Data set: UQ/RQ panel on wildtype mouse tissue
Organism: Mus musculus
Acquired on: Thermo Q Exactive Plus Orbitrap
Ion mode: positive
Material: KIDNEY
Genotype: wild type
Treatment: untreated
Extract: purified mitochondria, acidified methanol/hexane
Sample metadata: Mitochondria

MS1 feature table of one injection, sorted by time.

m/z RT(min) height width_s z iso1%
931.605 1.83 3.5e4 1 - -
676.525 1.84 3.8e4 70 - -
762.616 1.86 7.0e4 4 - -
813.542 1.87 6.1e4 9 - -
860.486 1.87 4.0e4 2 - -
931.605 1.88 3.5e4 2 - -
876.576 1.88 5.3e4 5 - -
878.598 1.88 3.5e4 12 - -
859.530 1.89 5.0e4 3 - -
705.582 1.89 4.3e4 15 - -
859.539 1.92 3.8e4 2 - -
731.622 1.92 4.8e4 12 - -
858.511 1.92 3.9e4 6 - -
835.535 1.92 4.0e4 2 - -
837.532 1.92 3.9e4 3 - -
903.593 1.95 3.5e4 3 - -
927.526 1.95 3.8e4 7 - -
835.515 1.95 3.7e4 1 - -
908.624 1.96 7.4e4 65 - -
882.596 1.96 1.6e5 4 1 51
812.561 1.96 1.2e5 1 - -
842.604 1.96 6.3e4 4 1 47
836.512 1.96 6.2e4 20 - -
869.472 1.96 4.2e4 9 - -
813.540 1.96 5.8e4 2 - -
883.575 1.97 8.4e4 1 - -
942.469 1.98 3.5e4 2 - -
856.559 1.98 6.3e4 4 - -
835.594 2.00 3.4e4 2 - -
834.534 2.00 6.2e4 3 - -
837.527 2.00 3.5e4 7 - -
838.521 2.01 3.5e4 1 1 52
931.594 2.02 3.9e4 1 - -
620.435 2.02 3.8e4 75 - -
787.528 2.02 3.7e4 38 - -
757.542 2.02 3.6e4 4 - -
757.565 2.03 3.6e4 2 - -
818.594 2.03 3.6e4 1 - -
890.588 2.03 1.2e5 82 - -
949.523 2.03 3.5e4 13 1 58
838.531 2.04 3.7e4 26 - -
813.542 2.04 6.1e4 2 - -
787.513 2.05 4.4e4 1 - -
835.538 2.05 3.9e4 5 - -
927.529 2.06 4.0e4 5 - -
796.568 2.06 7.1e4 41 - -
834.589 2.07 9.2e4 34 - -
856.579 2.07 7.2e4 4 - -
631.554 2.07 6.4e4 154 1 17
822.480 2.07 3.9e4 3 - -
852.536 2.08 1.0e5 5 - -
875.733 2.08 4.6e4 70 - -
731.603 2.08 4.3e4 3 - -
757.545 2.08 6.1e4 3 - -
922.716 2.08 3.9e4 8 - -
763.621 2.08 3.5e4 3 - -
818.568 2.08 3.5e4 4 - -
803.550 2.08 6.7e4 6 - -
800.560 2.08 3.7e4 14 - -
853.539 2.09 5.6e4 6 - -
857.586 2.09 3.6e4 1 - -
837.535 2.09 3.6e4 4 - -
787.521 2.09 5.8e4 2 - -
835.596 2.09 4.1e4 1 - -
931.610 2.09 3.9e4 1 - -
927.533 2.09 3.7e4 1 - -
705.576 2.09 4.1e4 11 1 24
818.593 2.10 3.7e4 4 - -
731.623 2.11 4.3e4 5 - -
857.569 2.12 3.9e4 3 - -
834.535 2.12 5.7e4 2 1 72
787.536 2.13 3.7e4 1 - -
822.480 2.13 3.6e4 2 - -
934.538 2.13 5.8e4 122 - -
837.528 2.13 3.7e4 3 - -
860.493 2.14 4.3e4 5 - -
853.543 2.14 4.1e4 1 - -
732.537 2.14 3.5e4 2 - -
800.565 2.15 3.9e4 2 - -
856.581 2.15 6.0e4 2 - -
835.595 2.15 4.5e4 7 - -
844.468 2.15 3.7e4 7 - -
803.546 2.16 5.9e4 3 - -
786.528 2.17 1.3e5 19 - -
822.455 2.17 4.3e4 2 - -
891.597 2.17 3.8e4 64 - -
922.712 2.17 3.6e4 2 - -
931.597 2.17 3.5e4 4 - -
858.507 2.17 3.5e4 2 - -
731.603 2.17 4.3e4 10 - -
786.515 2.18 1.3e5 1 - -
927.530 2.18 3.9e4 17 - -
822.479 2.19 3.8e4 16 - -
835.540 2.19 3.8e4 2 - -
856.585 2.20 7.8e4 13 1 52
836.524 2.20 6.4e4 4 1 56
775.543 2.20 1.6e5 96 - -
886.551 2.20 4.2e4 26 - -
786.535 2.21 1.3e5 2 - -
860.632 2.21 6.5e4 2 - -
852.536 2.21 1.1e5 8 - -
900.559 2.21 1.5e5 144 - -
787.520 2.21 7.0e4 10 - -
868.487 2.21 5.5e4 19 1 44
935.546 2.22 3.7e4 2 - -
762.616 2.22 7.8e4 34 - -
861.633 2.22 4.6e4 2 - -
802.550 2.22 1.4e5 17 1 55
901.561 2.22 9.8e4 137 - -
922.720 2.22 4.9e4 5 - -
667.501 2.22 4.6e4 3 1 53
853.547 2.23 6.0e4 5 - -
800.559 2.23 4.6e4 15 - -
860.625 2.23 1.0e5 3 - -
763.615 2.23 3.7e4 23 - -
833.586 2.24 3.7e4 1 - -
611.540 2.24 9.7e4 90 - -
760.509 2.25 4.7e4 14 - -
931.601 2.25 3.5e4 2 - -
852.525 2.26 8.1e4 4 - -
853.534 2.27 4.2e4 1 - -
835.519 2.27 4.3e4 2 - -
803.565 2.28 3.9e4 5 - -
612.544 2.28 4.5e4 72 - -
837.525 2.28 3.8e4 4 - -
860.496 2.29 3.6e4 2 - -
903.595 2.29 3.5e4 5 - -
787.532 2.29 3.5e4 4 - -
853.527 2.31 4.1e4 10 - -
835.538 2.31 4.6e4 4 - -
834.247 2.31 5.1e4 133 - -
860.504 2.31 4.6e4 6 - -
833.247 2.32 5.3e4 163 - -
837.532 2.32 3.7e4 5 - -
836.515 2.33 6.4e4 22 - -
760.511 2.34 4.0e4 1 - -
931.598 2.34 3.7e4 3 - -
812.558 2.35 1.4e5 2 - -
856.563 2.36 5.5e4 2 - -
877.570 2.36 3.7e4 22 - -
834.509 2.37 5.9e4 3 - -
731.621 2.38 3.8e4 4 - -
834.533 2.39 7.0e4 7 - -
835.514 2.40 4.9e4 3 - -
812.559 2.40 1.3e5 2 - -
834.534 2.42 7.6e4 5 - -
787.512 2.43 4.1e4 5 - -
864.612 2.43 4.8e4 2 - -
833.600 2.43 3.5e4 3 - -
786.504 2.45 9.4e4 2 - -
852.508 2.45 5.9e4 2 - -
886.563 2.46 4.0e4 5 - -
835.515 2.48 5.0e4 6 - -
942.476 2.48 3.5e4 26 - -
786.504 2.48 9.1e4 2 - -
885.588 2.48 7.1e4 2 - -
844.623 2.48 6.9e4 4 1 50
760.490 2.48 5.2e4 14 - -
822.600 2.48 3.6e4 13 - -
884.619 2.49 1.3e5 4 - -
852.514 2.49 5.9e4 1 - -
834.509 2.49 7.1e4 1 - -
822.623 2.49 3.8e4 1 - -
886.572 2.50 4.6e4 3 - -
854.587 2.50 3.8e4 3 - -
787.512 2.51 3.7e4 2 - -
927.515 2.52 3.6e4 1 - -
874.734 2.52 5.7e4 2 - -
886.560 2.53 4.0e4 2 - -
931.598 2.53 3.5e4 4 - -
817.724 2.54 3.6e4 1 - -
786.527 2.54 9.8e4 2 - -
856.584 2.54 6.1e4 9 - -
852.520 2.55 6.1e4 6 - -
854.588 2.55 3.6e4 4 - -
874.721 2.55 6.1e4 3 1 47
868.502 2.57 4.2e4 4 - -
877.567 2.57 4.0e4 10 - -
786.508 2.57 1.1e5 1 - -
835.514 2.58 4.3e4 4 - -
886.549 2.58 4.0e4 7 - -
856.562 2.59 5.9e4 3 - -
957.527 2.59 4.5e4 92 - -
853.529 2.59 3.9e4 3 - -
786.530 2.62 1.1e5 2 - -
852.533 2.62 6.3e4 2 - -
877.556 2.62 4.4e4 1 - -
949.516 2.62 3.5e4 10 - -
856.567 2.63 6.0e4 2 - -
835.540 2.63 3.8e4 2 - -
760.509 2.65 5.0e4 8 1 50
763.614 2.65 4.6e4 15 - -
822.616 2.66 8.9e4 9 - -
854.577 2.66 6.5e4 8 - -
840.544 2.66 6.0e4 109 - -
878.576 2.66 3.8e4 2 - -
802.543 2.66 1.4e5 6 1 51
856.589 2.66 8.3e4 2 - -
924.737 2.66 7.0e4 12 - -
853.547 2.66 5.4e4 8 - -
